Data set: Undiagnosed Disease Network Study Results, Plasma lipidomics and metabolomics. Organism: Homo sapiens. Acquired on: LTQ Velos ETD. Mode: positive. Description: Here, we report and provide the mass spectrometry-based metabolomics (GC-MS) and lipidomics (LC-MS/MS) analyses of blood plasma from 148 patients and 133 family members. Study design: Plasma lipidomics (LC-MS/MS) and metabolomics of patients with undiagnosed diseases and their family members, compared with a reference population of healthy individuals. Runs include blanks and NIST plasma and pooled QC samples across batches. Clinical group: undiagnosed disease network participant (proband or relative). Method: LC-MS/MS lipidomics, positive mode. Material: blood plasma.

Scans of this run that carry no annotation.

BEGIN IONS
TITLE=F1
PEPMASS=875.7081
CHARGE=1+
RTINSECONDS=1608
573.5089 8
593.4625 8
595.4847 100
596.4634 9
597.4940 7
599.5255 5
621.4951 68
622.4860 6
623.4988 3
END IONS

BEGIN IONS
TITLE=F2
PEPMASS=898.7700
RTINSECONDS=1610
598.5606 3
599.5022 13
600.5029 33
601.5016 30
602.6068 2
863.7141 4
880.9166 24
881.7756 100
END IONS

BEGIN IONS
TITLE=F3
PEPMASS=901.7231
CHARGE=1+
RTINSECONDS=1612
599.5500 7
619.5079 14
621.5134 100
622.5095 14
623.5236 13
624.5725 2
883.8423 2
END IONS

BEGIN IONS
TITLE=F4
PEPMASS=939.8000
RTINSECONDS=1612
610.5922 22
659.6001 100
660.5751 25
661.5411 46
671.5135 35
672.5860 25
879.7023 73
881.6913 27
894.8227 23
921.9792 33
END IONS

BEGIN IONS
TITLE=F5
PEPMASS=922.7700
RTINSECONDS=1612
576.5318 20
577.5623 17
599.5722 17
600.5736 26
601.5720 31
602.5511 25
603.5637 22
625.5838 19
904.8995 13
905.8215 100
END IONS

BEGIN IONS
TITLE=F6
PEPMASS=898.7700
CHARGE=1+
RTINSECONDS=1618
597.5749 4
598.5490 12
599.5361 18
600.5342 15
601.5560 21
602.5529 14
603.5592 15
863.7307 8
880.9225 12
881.8223 100
END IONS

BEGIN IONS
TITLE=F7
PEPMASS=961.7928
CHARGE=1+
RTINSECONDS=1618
439.2455 5
440.2444 7
598.4894 8
620.4855 6
621.4836 10
623.4980 9
692.5262 7
876.7120 88
901.7253 100
903.7326 61
END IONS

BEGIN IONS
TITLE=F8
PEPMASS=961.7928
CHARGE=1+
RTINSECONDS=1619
876.7495 76
901.7343 100
902.8495 5
903.7683 70
925.9865 5
926.8528 11
943.8566 31
944.8083 59
945.5344 2
END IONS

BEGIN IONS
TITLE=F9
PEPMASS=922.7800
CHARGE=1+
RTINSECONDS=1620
575.4698 9
576.5009 20
577.4692 13
599.4519 19
601.4805 12
623.4513 13
625.4882 24
627.4921 7
887.7177 5
905.6668 100
END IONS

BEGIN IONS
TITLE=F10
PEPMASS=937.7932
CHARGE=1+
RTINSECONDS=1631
577.6927 5
590.7773 12
591.6456 17
592.7407 6
640.7854 6
852.8043 100
877.8460 51
879.8400 28
919.9407 23
920.9122 32
END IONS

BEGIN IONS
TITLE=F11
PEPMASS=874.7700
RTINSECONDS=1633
574.5331 33
575.5333 44
576.5421 38
577.5284 37
601.5663 21
602.5668 33
603.5387 38
839.7932 10
856.8269 11
857.8027 100
END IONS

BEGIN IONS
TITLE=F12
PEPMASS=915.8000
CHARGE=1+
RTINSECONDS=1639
586.6389 5
611.6583 13
612.5605 3
633.6182 11
634.6456 5
635.6508 6
645.5845 7
647.4829 6
673.5739 4
915.8105 100
END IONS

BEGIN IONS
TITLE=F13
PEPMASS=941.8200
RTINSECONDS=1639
601.4763 71
611.4689 67
612.7012 100
659.5604 35
661.6109 59
662.6366 42
673.6465 39
881.7620 88
923.1371 56
924.0189 58
END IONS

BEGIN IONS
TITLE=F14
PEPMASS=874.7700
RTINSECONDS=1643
574.5507 8
575.5693 15
576.5616 23
577.5565 27
578.5635 10
579.5637 10
600.5657 23
601.5651 29
839.7629 8
857.8079 100
END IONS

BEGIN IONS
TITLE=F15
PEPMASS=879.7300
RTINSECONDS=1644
595.4700 11
596.4722 25
597.5252 51
598.4943 100
599.4885 41
600.4946 32
601.5706 9
621.4907 35
622.4937 95
623.4824 31
END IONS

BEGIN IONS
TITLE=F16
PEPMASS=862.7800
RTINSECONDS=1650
562.5535 34
563.5459 54
564.5535 56
565.5419 58
577.5440 24
588.5560 31
589.5625 40
602.5783 46
603.5691 57
845.8288 100
END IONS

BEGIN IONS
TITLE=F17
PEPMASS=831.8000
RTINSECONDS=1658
523.5141 12
524.5076 37
525.4708 33
570.6196 25
571.5963 84
572.5482 100
814.8039 10
END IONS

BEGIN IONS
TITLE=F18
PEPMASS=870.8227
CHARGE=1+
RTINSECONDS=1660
573.6370 25
575.5812 28
588.6699 13
599.6311 28
600.6446 56
755.9499 11
812.7669 13
835.9033 11
852.8405 15
853.7125 100
END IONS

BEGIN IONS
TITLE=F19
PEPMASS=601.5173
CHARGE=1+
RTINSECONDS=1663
245.1465 19
263.1736 42
265.1711 46
319.2039 75
337.2324 16
339.2544 34
509.4398 15
527.5232 38
545.4564 45
601.5142 100
END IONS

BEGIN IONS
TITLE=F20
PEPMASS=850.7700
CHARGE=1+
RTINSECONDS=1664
550.5177 19
551.5538 39
552.5495 59
553.5466 62
575.5911 24
576.5522 78
577.5352 100
578.5735 8
579.5848 11
833.7614 16
END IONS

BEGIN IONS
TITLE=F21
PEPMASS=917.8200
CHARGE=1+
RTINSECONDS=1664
355.3529 46
552.8275 48
577.6090 48
614.7878 56
647.6793 58
833.7579 48
845.8768 56
857.9866 91
900.0333 100
900.7944 45
END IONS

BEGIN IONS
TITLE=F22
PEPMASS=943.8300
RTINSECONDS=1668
614.7249 57
615.7374 27
639.6235 42
648.4826 21
660.7169 23
661.5690 47
662.6205 42
673.6190 60
674.6014 45
925.8270 100
END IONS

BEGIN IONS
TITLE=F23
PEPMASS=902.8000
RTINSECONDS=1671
600.5202 17
601.4913 27
602.4947 31
603.5026 42
604.5222 30
605.5165 31
607.5389 6
867.7593 10
884.7760 9
885.7543 100
END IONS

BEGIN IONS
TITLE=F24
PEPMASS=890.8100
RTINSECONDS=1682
575.5043 20
589.5773 24
590.5899 61
591.5797 87
592.5992 58
593.6021 76
602.5728 73
603.5735 84
617.5703 24
873.8392 100
END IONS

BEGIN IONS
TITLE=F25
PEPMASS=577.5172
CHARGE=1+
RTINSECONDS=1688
135.0747 5
137.0706 4
151.0898 4
239.1743 25
247.2188 11
265.2332 53
313.2587 12
321.2532 9
503.4855 6
577.5101 100
END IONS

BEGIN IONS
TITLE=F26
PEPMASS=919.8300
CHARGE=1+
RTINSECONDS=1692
619.6238 10
623.5720 24
627.4833 5
637.6000 20
639.6393 12
649.3104 6
663.4946 7
706.7516 5
901.8541 52
919.8314 100
END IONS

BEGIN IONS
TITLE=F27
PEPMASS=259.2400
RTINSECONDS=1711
95.0989 19
133.0717 46
147.0995 82
149.1624 27
161.1144 30
163.2112 25
175.1461 43
189.1312 44
203.1485 100
231.1960 19
END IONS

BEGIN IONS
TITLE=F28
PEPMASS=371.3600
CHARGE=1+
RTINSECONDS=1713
162.1167 55
190.1546 52
234.2196 51
244.1989 100
245.2237 66
258.2273 54
259.2140 57
260.2043 58
288.2788 49
289.2795 63
END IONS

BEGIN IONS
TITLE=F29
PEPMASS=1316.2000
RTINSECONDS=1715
868.7603 9
909.9387 14
1067.9023 6
1183.6195 6
1200.2225 10
1257.4395 6
1262.5538 9
1266.7505 17
1298.1887 26
1299.0580 100
END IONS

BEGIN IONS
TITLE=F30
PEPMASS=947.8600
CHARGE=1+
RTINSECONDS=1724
579.5014 48
623.4639 100
624.5022 32
649.6853 61
650.6454 31
665.6177 83
666.6165 40
667.5826 91
668.5772 44
930.8733 57
END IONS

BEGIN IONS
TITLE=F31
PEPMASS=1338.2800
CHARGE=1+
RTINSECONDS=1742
680.7797 100
824.9601 12
1085.9525 12
1139.2842 15
1234.5314 13
1278.0868 16
1280.1045 13
1292.1351 14
1302.2372 35
1320.4557 10
END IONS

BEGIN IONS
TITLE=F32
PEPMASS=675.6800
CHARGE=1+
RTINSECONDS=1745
305.2106 78
306.2164 100
307.2087 39
369.3405 31
371.3820 5
675.6821 10
END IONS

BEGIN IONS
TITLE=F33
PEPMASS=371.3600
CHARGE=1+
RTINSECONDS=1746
162.1165 52
204.1453 45
234.1881 53
244.1824 100
245.1872 49
258.2175 60
259.2258 64
260.2011 61
274.2364 48
288.2676 57
END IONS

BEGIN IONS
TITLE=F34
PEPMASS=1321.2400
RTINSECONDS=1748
1097.9407 18
1107.0222 24
1233.9778 100
1263.1652 58
1276.4467 41
1279.9597 25
1283.0212 47
1303.4772 28
1305.3904 36
END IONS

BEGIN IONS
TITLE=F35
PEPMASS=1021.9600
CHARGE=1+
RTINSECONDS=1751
369.3675 87
370.3825 100
371.3676 29
650.6467 16
651.8155 32
652.6644 43
653.7286 37
732.8157 19
738.5476 29
739.7311 43
END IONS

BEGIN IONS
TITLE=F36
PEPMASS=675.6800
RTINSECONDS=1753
147.1156 5
149.1324 4
161.1322 5
162.1362 3
305.2447 77
306.2480 100
307.2515 37
369.3507 8
370.3542 23
371.3575 16
END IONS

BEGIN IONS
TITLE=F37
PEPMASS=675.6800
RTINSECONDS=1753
305.2247 77
306.2436 100
307.2656 38
369.3965 4
371.3534 3
END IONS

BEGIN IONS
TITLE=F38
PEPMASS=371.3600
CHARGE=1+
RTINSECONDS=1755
162.1479 80
190.1530 56
204.1672 55
234.2498 58
244.2020 100
245.1750 83
258.2313 71
259.2208 69
260.2977 56
289.3241 70
END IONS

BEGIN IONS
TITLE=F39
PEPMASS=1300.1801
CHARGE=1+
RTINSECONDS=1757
385.2068 51
649.4253 63
674.6046 77
914.5876 67
937.6910 76
987.7688 54
1181.7094 59
1207.8287 55
1232.0449 61
1281.6960 100
END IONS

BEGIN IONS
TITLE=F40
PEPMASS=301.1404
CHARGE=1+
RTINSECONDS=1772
137.0664 39
154.9977 38
175.9656 22
219.0113 100
230.9910 63
245.1664 76
258.2772 22
259.2354 55
283.1822 75
284.0621 26
END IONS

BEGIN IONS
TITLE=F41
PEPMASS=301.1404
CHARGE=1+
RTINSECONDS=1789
214.2726 7
217.0801 7
218.9611 17
225.1468 6
227.0479 17
240.2667 17
241.0642 12
245.2147 10
283.2753 31
301.1361 100
END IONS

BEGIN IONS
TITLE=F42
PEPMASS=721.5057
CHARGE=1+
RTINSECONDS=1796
351.2671 43
597.4341 100
636.3086 68
637.1969 31
639.1793 82
653.1504 26
654.1650 29
661.4777 61
662.3195 21
663.4705 74
END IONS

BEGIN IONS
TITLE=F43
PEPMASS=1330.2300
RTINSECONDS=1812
676.5714 9
677.6821 5
1242.5840 5
1244.8514 6
1248.1942 5
1270.5369 4
1272.0596 4
1284.4551 5
1312.1255 10
1330.2345 100
END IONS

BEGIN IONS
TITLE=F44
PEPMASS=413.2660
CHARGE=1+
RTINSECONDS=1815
170.9930 3
189.1352 3
267.0768 3
301.1261 100
302.1537 10
325.2249 3
330.7185 8
353.2376 8
355.2714 7
395.1469 9
END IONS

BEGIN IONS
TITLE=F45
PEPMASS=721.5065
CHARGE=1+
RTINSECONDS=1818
351.2712 38
597.5327 93
636.2033 81
639.2236 75
640.2150 40
653.2523 60
661.2948 100
663.4371 89
702.6862 59
703.6635 74
END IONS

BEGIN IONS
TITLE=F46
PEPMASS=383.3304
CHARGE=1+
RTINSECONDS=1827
157.1546 7
239.2460 6
247.1720 10
285.2672 6
301.1470 100
323.0815 16
325.1235 11
327.0785 11
365.2414 55
366.2428 12
END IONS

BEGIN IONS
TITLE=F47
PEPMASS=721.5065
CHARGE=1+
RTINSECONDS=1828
571.1467 46
597.5790 100
636.2028 71
637.1210 50
639.2390 90
653.1732 58
661.3024 67
663.3311 89
702.9261 54
703.6962 80
END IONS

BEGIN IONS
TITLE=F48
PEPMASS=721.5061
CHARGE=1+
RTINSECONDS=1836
351.3101 48
597.5357 90
636.2388 100
637.2369 58
639.1776 70
661.4215 100
663.1652 67
663.8635 50
703.3438 83
704.2174 59
END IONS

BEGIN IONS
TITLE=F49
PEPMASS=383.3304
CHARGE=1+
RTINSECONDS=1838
157.0494 8
175.1790 9
247.2473 11
301.2315 100
309.2229 11
323.1945 13
325.2753 9
327.0910 13
365.2995 60
366.3452 18
END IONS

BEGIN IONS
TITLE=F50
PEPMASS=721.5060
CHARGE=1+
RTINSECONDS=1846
597.5728 55
636.3407 61
639.1584 84
653.3277 58
654.1107 49
660.9799 72
662.0013 51
663.4463 48
702.6246 46
703.5988 100
END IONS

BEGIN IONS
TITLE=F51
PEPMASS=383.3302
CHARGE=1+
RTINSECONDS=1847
157.0242 8
253.2342 7
295.2745 9
301.1919 100
323.2262 17
325.2674 14
327.1894 18
365.2710 76
366.2525 7
383.3246 86
END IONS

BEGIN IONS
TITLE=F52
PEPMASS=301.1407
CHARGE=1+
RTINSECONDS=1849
195.1646 10
213.1892 10
218.9981 21
227.0171 12
243.1967 23
245.1169 18
269.2815 9
273.3370 15
283.1996 20
301.1372 100
END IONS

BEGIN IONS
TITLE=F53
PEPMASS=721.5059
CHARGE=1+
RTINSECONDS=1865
352.3740 28
597.5057 100
606.3967 28
636.2156 74
639.1261 57
661.4347 79
663.5192 79
678.2025 28
703.6894 57
704.5612 44
END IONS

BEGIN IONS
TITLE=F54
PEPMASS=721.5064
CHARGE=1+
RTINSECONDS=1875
595.3494 52
597.6078 100
635.1054 42
636.2686 83
639.1620 48
640.0251 57
661.3993 83
663.5406 74
703.6397 69
704.6331 41
END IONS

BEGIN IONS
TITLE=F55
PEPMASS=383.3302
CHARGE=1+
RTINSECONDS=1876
211.1939 9
239.1766 9
247.2676 12
253.2570 7
301.2141 100
323.2479 19
325.0287 16
327.1462 13
365.2687 74
366.3942 13
END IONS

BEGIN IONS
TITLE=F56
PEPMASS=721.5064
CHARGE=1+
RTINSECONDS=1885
594.9670 27
595.6917 24
597.5608 79
636.4144 43
637.1745 23
639.0484 100
640.0314 36
661.2960 42
663.2592 48
703.7037 63
END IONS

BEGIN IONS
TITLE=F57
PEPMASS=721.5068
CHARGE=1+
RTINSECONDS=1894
597.5795 100
636.1223 37
637.0690 35
639.9566 54
653.1029 30
661.3745 48
662.4001 27
663.5425 38
703.7093 61
704.5193 37
END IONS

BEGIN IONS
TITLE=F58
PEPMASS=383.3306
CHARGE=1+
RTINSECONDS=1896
157.0964 9
224.9480 7
247.2181 15
253.2012 7
295.2127 8
301.2148 100
323.2444 16
325.2701 10
327.1387 9
365.2901 65
END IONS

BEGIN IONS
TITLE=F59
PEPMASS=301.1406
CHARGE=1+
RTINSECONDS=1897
186.2272 7
209.1658 8
240.2125 28
241.0395 19
243.0276 12
245.1479 29
255.1986 18
271.0486 10
283.1658 36
301.1433 100
END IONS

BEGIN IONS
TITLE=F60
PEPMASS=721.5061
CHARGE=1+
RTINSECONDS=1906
572.1186 37
597.4841 59
635.6783 36
636.4329 64
640.0804 60
653.0818 40
661.4208 61
663.3204 73
702.7325 52
703.5917 100
END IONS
